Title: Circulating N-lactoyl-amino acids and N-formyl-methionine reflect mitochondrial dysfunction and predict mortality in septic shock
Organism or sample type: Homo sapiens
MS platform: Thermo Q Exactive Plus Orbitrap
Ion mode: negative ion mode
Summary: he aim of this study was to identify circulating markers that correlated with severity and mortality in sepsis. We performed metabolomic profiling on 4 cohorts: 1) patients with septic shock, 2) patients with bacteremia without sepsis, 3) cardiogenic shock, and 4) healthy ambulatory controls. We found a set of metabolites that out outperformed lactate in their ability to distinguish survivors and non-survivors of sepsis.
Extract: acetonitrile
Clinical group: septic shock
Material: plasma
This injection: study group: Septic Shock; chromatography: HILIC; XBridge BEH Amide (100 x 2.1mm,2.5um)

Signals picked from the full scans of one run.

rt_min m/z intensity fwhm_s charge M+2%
5.17 118.041 2.0e7 10 - -
5.17 74.024 1.8e7 10 - -
5.17 239.078 1.8e7 12 1 2
5.17 105.038 1.4e7 10 - -
5.17 167.066 1.3e7 12 - -
5.17 149.046 1.2e7 9 1 1
5.17 123.049 1.2e7 12 - -
5.17 131.035 1.0e7 12 1 -
5.17 149.055 9.4e6 5 - -
5.17 85.030 8.2e6 10 1 9
5.17 245.098 7.2e6 10 - -
5.17 222.062 6.0e6 12 1 -
5.17 365.140 4.6e6 9 - -
5.17 95.014 4.2e6 9 1 -
5.17 72.993 4.2e6 6 - -
5.17 136.052 4.0e6 5 - -
5.17 90.019 3.7e6 13 - -
5.17 184.073 3.4e6 12 - -
5.17 334.097 3.4e6 5 1 -
5.17 245.078 3.1e6 6 1 -
5.17 310.097 2.8e6 6 1 -
5.17 125.024 2.4e6 12 1 -
5.17 154.062 2.4e6 10 - -
5.17 228.082 2.4e6 12 - -
5.17 83.014 2.2e6 12 - -
5.17 73.030 1.5e6 14 - -
5.17 100.031 1.5e6 12 - -
5.17 99.009 1.2e6 12 - -
5.17 316.117 1.2e6 6 - -
5.17 75.000 1.0e6 10 - -
5.17 243.124 9.4e5 6 - -
5.19 71.014 3.8e7 6 1 2
5.19 373.126 6.0e6 15 1 3
5.19 359.120 5.0e6 10 1 2
5.19 366.109 2.4e6 12 - -
5.19 221.067 1.8e6 11 - -
5.19 372.130 1.4e6 12 - -
5.19 379.146 1.1e6 16 - -
5.19 117.038 1.1e6 12 - -
5.19 117.019 1.0e6 14 - -
5.19 439.161 1.0e6 5 - -
5.19 135.025 9.2e5 8 - -
5.19 324.073 9.2e5 5 - -
5.21 367.105 8.5e6 16 1 3
5.21 102.056 3.2e6 5 1 -
5.21 256.991 1.3e6 7 - -
5.23 400.112 1.2e6 6 1 -
5.25 159.041 1.1e6 6 - -
5.27 167.021 9.0e7 6 1 1
5.27 166.013 3.7e6 6 1 -
5.27 278.125 1.6e6 6 1 -
5.27 315.042 1.6e6 12 1 -
5.27 168.018 1.2e6 6 - -
5.27 267.110 1.1e6 5 - -
5.27 116.929 9.6e5 18 - -
5.27 135.025 9.4e5 14 - -
5.27 249.024 9.3e5 7 1 -
5.29 335.050 1.8e7 5 1 2
5.29 165.006 2.4e6 6 - -
5.29 357.032 2.2e6 5 - -
5.29 154.966 1.5e6 5 - -
5.29 183.016 1.3e6 5 - -
5.29 331.054 1.2e6 5 - -
5.31 279.053 1.2e7 5 1 -
5.31 165.041 7.9e6 7 1 2
5.31 323.079 7.4e6 6 1 2
5.31 303.058 3.9e6 6 1 -
5.31 278.057 3.0e6 5 - -
5.31 329.100 2.6e6 6 1 -
5.31 322.083 1.9e6 6 - -
5.35 147.030 3.8e6 11 1 -
5.35 191.020 3.6e6 17 1 2
5.35 129.019 3.2e6 28 1 -
5.35 137.034 1.2e6 5 1 -
5.37 485.224 1.5e6 5 1 -
5.39 441.198 9.2e5 4 1 -
5.41 114.980 1.9e6 4 - -
5.41 83.025 1.2e6 8 1 -
5.43 143.035 1.6e6 8 - -
5.43 181.072 1.1e6 5 - -
5.47 408.912 3.7e6 16 1 29
5.47 142.975 2.6e6 17 1 8
5.47 88.040 2.1e6 5 - -
5.47 506.888 1.7e6 15 1 38
5.47 686.811 1.2e6 13 1 58
5.49 156.991 3.2e8 16 1 8
5.49 352.945 3.4e7 13 1 19
5.49 254.968 1.7e7 13 1 15
5.49 450.922 1.7e7 12 1 28
5.49 139.976 6.3e6 16 1 8
5.49 548.899 6.0e6 12 1 36
5.49 310.935 4.6e6 16 1 21
5.49 114.980 3.0e6 15 - -
5.49 646.876 2.4e6 12 1 40
5.51 130.051 1.5e6 6 - -
5.53 91.051 4.8e7 3 - -
5.53 88.041 3.9e7 3 1 3
5.53 186.017 2.7e7 7 1 8
5.53 218.054 7.6e6 6 1 8
5.53 221.064 4.5e6 6 - -
5.53 215.044 3.4e6 6 1 6
5.53 381.972 3.1e6 6 1 26
5.53 479.949 1.8e6 6 1 27
5.53 287.005 1.7e6 6 - -
5.53 157.056 1.5e6 14 1 -
5.53 283.995 1.4e6 6 1 15
5.53 156.982 1.2e6 17 - -
5.53 580.936 9.6e5 6 - -
5.55 189.028 3.4e7 7 1 7
5.55 384.982 3.8e6 6 1 23
5.55 482.959 2.4e6 6 1 28
5.55 159.992 1.1e6 16 - -
5.57 91.051 4.5e7 5 - -
5.57 88.041 4.0e7 5 1 3
5.57 228.039 8.7e6 6 1 7
5.57 130.062 6.5e6 6 1 -
5.57 156.984 2.2e6 16 - -
5.57 156.996 1.9e6 16 - -
5.57 423.994 1.4e6 6 1 27
5.57 326.016 1.1e6 6 - -
5.57 260.076 1.1e6 5 - -
5.57 231.058 9.7e5 6 - -
5.59 156.927 9.5e5 13 - -
5.60 212.957 9.4e5 19 1 16
5.62 114.980 2.9e6 12 - -
5.62 158.970 2.3e6 16 1 10
5.62 105.019 2.2e6 8 - -
5.64 392.880 1.1e6 19 1 31
5.66 118.051 3.8e7 7 1 1
5.66 216.028 1.7e7 6 1 7
5.66 275.065 4.1e6 6 1 6
5.66 229.176 2.6e6 6 1 -
5.66 294.903 2.0e6 19 - -
5.66 137.996 1.7e6 21 1 8
5.66 220.119 1.4e6 6 1 -
5.66 119.017 1.2e6 6 1 -
5.66 152.120 1.1e6 6 - -
5.68 101.025 1.9e6 6 - -
5.70 191.020 4.2e6 9 1 -
5.70 135.030 4.2e6 7 1 -
5.70 165.040 3.6e6 7 1 -
5.70 298.115 3.5e6 6 1 -
5.70 129.019 3.1e6 9 1 -
5.70 195.051 2.7e6 6 1 -
5.70 315.042 1.9e6 7 1 -
5.70 225.029 1.8e6 5 - -
5.70 83.025 1.3e6 6 1 -
5.70 304.135 1.3e6 6 - -
5.72 127.051 1.2e7 6 1 -
5.72 281.108 7.1e6 5 - -
5.72 174.009 1.0e6 5 - -
5.72 172.002 1.0e6 5 - -
5.72 163.025 9.7e5 5 - -
5.74 76.032 6.1e6 5 - -
5.74 74.025 5.8e6 5 1 -
5.74 238.994 3.7e6 5 - -
5.74 209.054 1.7e6 5 - -
5.74 336.971 1.7e6 5 - -
5.74 196.983 1.0e6 5 - -
5.76 263.097 1.0e7 6 1 4
5.76 320.997 9.6e6 6 1 6
5.76 403.000 9.5e6 6 1 6
5.76 156.028 7.9e6 6 - -
5.76 158.035 7.8e6 6 - -
5.76 200.054 3.4e6 5 - -
5.76 360.990 1.6e6 5 - -
5.76 278.986 1.4e6 5 - -
5.76 238.031 1.2e6 5 - -
5.76 240.038 1.1e6 6 - -
5.76 442.993 1.0e6 6 - -
5.78 485.003 6.0e6 7 1 10
5.78 567.006 4.0e6 7 1 -
5.78 649.010 2.4e6 8 - -
5.78 320.034 2.1e6 5 - -
5.78 322.041 1.9e6 5 - -
5.78 404.044 1.5e6 5 - -
5.78 402.037 1.5e6 5 1 -
5.78 731.013 1.3e6 7 1 -
5.80 288.008 1.8e6 30 - -
5.80 291.008 1.8e6 32 - -
5.80 140.960 1.7e6 3 - -
5.80 206.005 1.4e6 32 - -
5.80 455.014 1.0e6 20 - -
5.80 140.998 9.4e5 7 - -
5.82 124.002 2.3e7 33 1 1
5.82 127.001 4.9e6 7 - -
5.84 141.017 7.5e8 32 1 -
5.84 305.024 1.6e8 31 1 -
5.84 387.027 1.1e8 30 1 2
5.84 469.030 5.6e7 21 - -
5.84 551.033 3.0e7 20 - -
5.84 633.036 1.5e7 17 - -
5.84 715.039 7.8e6 16 1 6
5.84 135.030 2.8e6 7 - -
5.84 797.042 2.6e6 16 - -
5.84 228.997 1.3e6 7 - -
5.84 311.000 1.2e6 6 - -
5.84 879.045 1.1e6 17 1 -
5.86 223.020 1.1e8 32 1 1
5.86 370.011 1.4e6 30 - -
5.86 373.011 1.3e6 31 - -
5.87 140.962 3.7e6 28 1 -
5.89 145.062 2.4e7 7 1 -
5.89 227.065 2.1e7 6 1 1
5.89 309.068 6.7e6 6 1 -
5.89 143.021 6.4e6 33 - -
5.89 141.011 6.3e6 21 - -
5.89 637.081 1.5e6 6 1 -
5.89 127.051 1.4e6 6 - -
5.91 391.072 5.5e6 7 1 -
5.91 473.074 3.7e6 6 1 -
5.91 154.062 3.3e6 3 1 -
5.91 555.077 2.0e6 6 1 -
5.91 167.044 1.7e6 6 - -
5.91 249.047 1.1e6 7 - -
5.91 413.053 9.1e5 6 - -
5.95 154.062 4.0e6 9 1 -
5.95 236.065 2.5e6 13 1 -
5.97 189.049 6.2e6 7 - -
5.97 107.046 3.3e6 6 - -
5.97 141.008 1.2e6 22 - -
5.97 353.055 1.1e6 7 - -
5.97 350.045 9.2e5 6 - -
5.99 186.038 3.7e6 7 1 5
5.99 141.074 2.9e6 10 - -
5.99 104.036 2.2e6 7 - -
5.99 271.052 1.1e6 7 - -
6.01 213.050 3.1e6 8 1 -
6.01 131.046 2.8e6 8 1 -
6.05 215.068 2.9e6 6 - -
6.05 237.050 1.3e6 6 - -
6.05 193.036 1.2e6 7 - -
6.10 256.092 9.7e5 5 - -
6.16 141.012 5.0e6 17 - -
6.16 141.013 4.7e6 12 - -
6.18 99.007 1.5e7 36 1 -
6.18 127.001 4.7e6 22 1 -
6.18 141.072 3.5e6 13 - -
6.20 715.039 7.4e6 8 1 6
6.20 141.023 5.6e6 33 1 -
6.20 634.039 2.9e6 8 1 -
6.20 307.028 2.7e6 31 - -
6.20 797.042 2.7e6 8 1 -
6.20 903.006 1.6e6 8 1 -
6.20 879.045 1.4e6 6 1 -
6.20 615.995 1.2e6 8 - -
6.20 305.042 1.0e6 17 - -
6.22 345.016 1.2e7 31 1 2
6.22 470.033 7.7e6 9 1 -
6.22 427.019 7.4e6 31 1 3
6.22 574.994 6.5e6 30 1 -
6.22 656.997 5.3e6 15 1 6
6.22 492.991 5.0e6 30 1 4
6.22 509.022 5.0e6 30 1 4
6.22 552.036 4.6e6 8 1 5
6.22 739.000 3.7e6 8 1 6
6.22 141.074 2.9e6 6 - -
6.22 821.003 2.1e6 8 1 -
6.22 140.963 1.7e6 10 1 -
6.22 591.025 1.4e6 31 1 -
6.22 750.981 1.2e6 8 - -
6.22 141.026 1.2e6 32 - -
6.22 697.998 1.1e6 7 1 -
6.22 668.978 1.1e6 13 2 -
6.22 926.967 9.7e5 8 1 -
6.22 709.979 9.5e5 8 2 -
6.24 181.010 1.8e7 33 - -
6.24 263.013 9.9e6 32 - -
6.24 410.988 4.6e6 31 1 4
6.24 762.961 1.0e6 14 1 -
6.24 696.989 9.5e5 21 - -
6.26 263.097 3.1e6 5 - -
6.26 279.092 2.3e6 5 - -
6.26 328.985 2.0e6 16 1 -
6.26 122.022 1.9e6 35 - -
6.26 413.171 1.1e6 5 - -
6.28 179.056 3.3e7 6 1 1
6.28 239.078 1.9e7 6 1 1
6.28 246.981 2.4e6 22 1 -
6.28 94.981 1.5e6 3 - -
6.28 155.002 1.3e6 25 - -
6.28 222.062 1.1e6 5 1 -
6.28 135.029 9.1e5 3 - -
6.30 154.062 8.1e6 3 1 -
6.30 499.041 1.9e6 6 1 14
6.30 129.019 1.9e6 3 - -
6.30 87.009 1.1e6 5 1 -
6.32 335.035 1.6e7 6 1 13
6.32 417.038 3.8e6 5 1 15
6.32 156.524 2.2e6 6 2 -
6.32 157.022 2.2e6 6 - -
6.32 375.028 1.4e6 6 1 11
6.32 145.062 1.4e6 12 - -
6.32 163.025 1.1e6 16 - -
6.34 313.053 5.6e7 6 1 13
6.34 291.084 3.3e6 5 1 -
6.34 136.033 3.1e6 7 1 -
6.34 343.995 2.9e6 6 1 -
6.34 133.014 2.8e6 7 1 -
6.36 315.042 4.4e6 7 1 1
6.40 129.019 1.4e6 14 1 -
6.40 112.937 1.1e6 6 - -
6.42 99.007 4.5e6 10 - -
6.44 233.078 1.2e6 7 1 -
6.44 215.068 9.5e5 7 1 -
6.50 96.960 8.9e6 5 1 31
6.52 112.937 1.4e6 4 - -
6.54 194.928 1.5e7 4 - -
6.54 118.942 2.5e6 6 - -
6.54 88.988 2.4e6 10 1 -
6.54 216.910 2.3e6 6 - -
6.54 200.945 1.0e6 9 - -
6.56 389.051 2.8e6 4 - -
6.58 315.042 2.5e6 6 1 -
6.58 133.014 1.9e6 6 - -
6.60 154.062 1.2e6 5 - -
6.64 389.050 1.2e7 5 1 3
6.64 291.072 8.9e6 7 - -
6.64 292.100 1.3e6 6 - -
6.66 313.065 7.3e6 8 1 2
6.66 605.157 2.4e6 6 1 5
6.68 145.038 1.2e7 6 1 -
6.68 583.174 3.2e6 7 1 8
6.68 123.043 2.4e6 6 - -
6.68 273.073 2.3e6 7 1 -
6.68 187.072 1.1e6 7 - -
6.68 143.083 1.0e6 7 - -
6.70 291.084 1.0e9 7 1 2
6.70 164.012 9.9e7 3 2 -
6.70 621.121 1.3e7 6 1 6
6.70 72.773 3.0e6 7 - -
6.70 247.094 2.2e6 7 1 -
6.70 166.008 2.2e6 6 2 -
6.70 913.213 1.9e6 5 1 14
6.70 951.159 1.2e6 6 1 12
6.70 145.540 1.1e6 6 - -
6.72 329.031 1.2e8 7 1 2
6.72 659.069 3.3e6 6 1 5
6.72 351.013 2.5e6 8 1 -
6.72 329.532 2.4e6 6 - -
6.72 333.023 2.3e6 7 - -
6.72 494.049 1.1e6 5 2 -
6.76 397.079 2.5e6 8 1 3
6.76 403.100 1.0e6 8 - -
6.78 165.040 2.1e6 12 1 -
6.78 209.030 1.7e6 12 1 2
6.80 189.041 1.1e6 9 1 2
6.82 307.079 1.0e6 7 1 -
6.86 191.020 3.0e7 11 1 1
6.88 111.009 1.9e6 8 1 -
6.92 136.033 1.1e6 15 - -
6.92 133.014 9.5e5 25 - -
6.94 343.995 5.3e6 28 1 2
6.96 315.042 3.2e6 24 1 2
6.98 163.025 9.8e5 48 1 -
6.98 99.007 9.2e5 28 - -
7.02 147.030 9.9e5 104 1 -
7.02 135.030 9.2e5 138 - -
7.09 239.017 3.3e6 14 1 9
7.41 89.025 1.5e6 18 - -
8.07 173.105 4.6e6 14 1 -
8.09 131.083 1.2e6 18 1 -
8.17 145.098 9.9e6 12 1 -
8.39 172.958 1.9e6 67 - -
8.49 172.958 1.9e6 9 - -
8.65 172.958 1.7e6 5 - -
8.84 172.958 1.6e6 13 - -
8.91 89.025 1.6e6 21 - -
8.93 96.970 1.4e6 272 - -
9.01 343.995 1.0e7 57 1 2
9.01 191.020 8.9e6 86 1 1
9.10 172.958 1.5e6 12 - -
9.19 89.025 1.6e6 18 - -
9.45 89.025 1.5e6 5 - -
9.49 172.958 2.0e6 14 - -
9.93 172.958 2.4e6 33 - -
9.97 89.025 1.4e6 9 - -
10.19 172.958 2.4e6 12 - -
10.22 89.025 1.4e6 11 - -
10.72 89.025 1.4e6 5 - -
10.77 172.958 2.6e6 37 - -
10.85 89.025 1.5e6 12 - -
11.10 141.017 2.4e6 291 - -
11.25 89.025 1.6e6 29 - -
11.60 89.025 1.5e6 20 - -
11.78 172.958 3.1e6 61 - -
11.85 96.970 1.1e6 5 - -
11.87 89.025 1.6e6 24 - -
11.91 96.970 1.1e6 116 - -
12.26 172.958 3.1e6 25 - -
12.40 89.025 1.5e6 25 - -
12.57 89.025 1.5e6 63 - -
13.74 89.025 1.5e6 15 - -
13.90 116.929 3.2e6 69 - -
13.96 194.906 5.2e6 73 - -
14.09 89.025 1.5e6 50 - -
14.25 255.233 1.1e6 7 1 -
14.27 155.002 1.3e6 325 - -
14.36 172.958 5.5e6 127 1 -
14.75 172.958 5.6e6 45 - -
14.82 116.929 2.9e6 42 - -
14.86 315.042 1.2e6 26 1 2
14.93 208.935 1.1e6 42 - -
14.97 101.061 9.1e5 66 - -
15.28 94.981 2.2e6 13 - -
15.39 94.981 2.1e6 11 1 4
15.41 85.005 1.2e6 9 1 -
15.41 83.025 1.0e6 49 - -
